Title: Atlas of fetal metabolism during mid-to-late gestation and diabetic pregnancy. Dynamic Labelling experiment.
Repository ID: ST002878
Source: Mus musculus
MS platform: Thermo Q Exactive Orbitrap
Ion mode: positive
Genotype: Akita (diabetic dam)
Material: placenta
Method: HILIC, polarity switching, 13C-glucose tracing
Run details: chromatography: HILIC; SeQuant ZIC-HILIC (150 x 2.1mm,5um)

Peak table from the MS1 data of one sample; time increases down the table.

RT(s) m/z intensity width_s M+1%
438 129.066 1.3e5 15 -
438 479.137 9.4e4 15 -
441 134.044 1.3e6 9 13
441 190.118 4.0e5 15 8
441 88.040 3.5e5 13 -
441 106.050 2.1e5 19 -
441 162.076 2.0e5 13 -
441 116.034 1.7e5 13 13
441 209.956 1.3e5 13 17
441 144.065 1.2e5 13 -
441 249.053 1.2e5 15 -
441 193.982 8.9e4 9 -
444 222.028 1.7e6 25 5
444 150.067 3.1e5 12 16
444 251.053 1.6e5 55 -
444 254.018 1.3e5 25 -
444 176.055 8.7e4 12 -
444 158.044 8.4e4 10 -
447 216.062 4.7e5 22 7
447 252.048 1.8e5 52 7
447 198.052 8.5e4 22 -
451 146.092 1.1e6 16 6
451 275.051 3.1e5 13 9
451 160.108 2.6e5 16 6
451 184.081 1.7e5 29 -
451 184.080 1.1e5 25 -
454 184.073 2.5e7 29 5
454 192.032 5.8e5 16 11
454 146.027 3.2e5 16 7
454 262.049 1.6e5 35 -
454 195.042 1.1e5 16 -
454 125.000 1.0e5 32 -
454 76.040 8.5e4 19 -
457 104.071 7.6e5 19 5
457 206.055 4.8e5 32 -
457 87.044 3.1e5 19 6
457 86.060 2.4e5 16 4
460 336.138 1.1e5 19 12
463 214.058 3.0e5 19 16
467 159.076 1.3e6 16 14
467 176.102 1.0e6 16 15
467 560.076 2.1e5 20 19
467 144.927 1.7e5 98 -
467 198.084 1.3e5 13 12
467 113.071 1.2e5 16 14
470 489.112 1.7e6 20 15
470 152.048 7.2e5 13 3
470 168.043 4.1e5 16 -
470 146.027 1.9e5 13 -
470 511.094 1.3e5 20 15
473 325.042 4.0e5 23 10
473 97.029 1.9e5 23 7
473 347.023 9.8e4 20 10
477 118.061 6.9e6 17 4
477 212.043 2.6e5 20 3
477 101.035 1.8e5 17 -
477 329.147 1.1e5 13 -
477 98.984 9.1e4 40 -
477 128.953 8.4e4 27 -
480 630.068 1.5e5 17 22
480 457.166 1.2e5 14 20
480 218.149 1.2e5 17 9
484 608.086 5.7e5 20 21
484 204.086 5.1e5 24 9
484 138.055 1.9e5 24 9
484 615.152 8.6e4 20 26
487 234.076 7.3e5 37 7
487 381.078 1.7e5 24 14
487 110.071 9.5e4 30 -
487 360.148 8.3e4 27 16
490 365.104 1.6e5 24 15
490 179.982 1.0e5 17 -
493 399.143 2.2e6 13 17
493 428.035 6.3e5 17 12
493 250.092 1.8e5 13 11
493 185.990 1.4e5 34 -
493 298.096 8.7e4 17 -
497 142.026 4.0e6 17 2
497 164.008 6.3e5 23 2
497 283.044 4.5e5 17 4
497 120.966 2.2e5 23 -
497 305.026 2.1e5 17 -
497 315.078 1.2e5 33 10
497 353.113 8.8e4 17 -
503 112.051 1.6e5 27 4
507 114.091 1.5e5 133 -
507 293.097 1.2e5 20 9
510 276.154 3.9e5 20 11
514 324.058 2.1e5 30 9
514 142.948 1.7e5 41 -
514 338.075 9.3e4 17 -
517 447.066 8.5e4 17 14
520 357.121 1.2e5 24 14
524 484.114 3.2e5 17 17
524 100.112 8.2e4 114 -
527 203.052 1.2e6 14 7
527 244.078 8.4e4 14 -
530 243.025 1.4e5 21 11
534 291.129 2.2e5 14 24
537 405.008 4.6e5 17 11
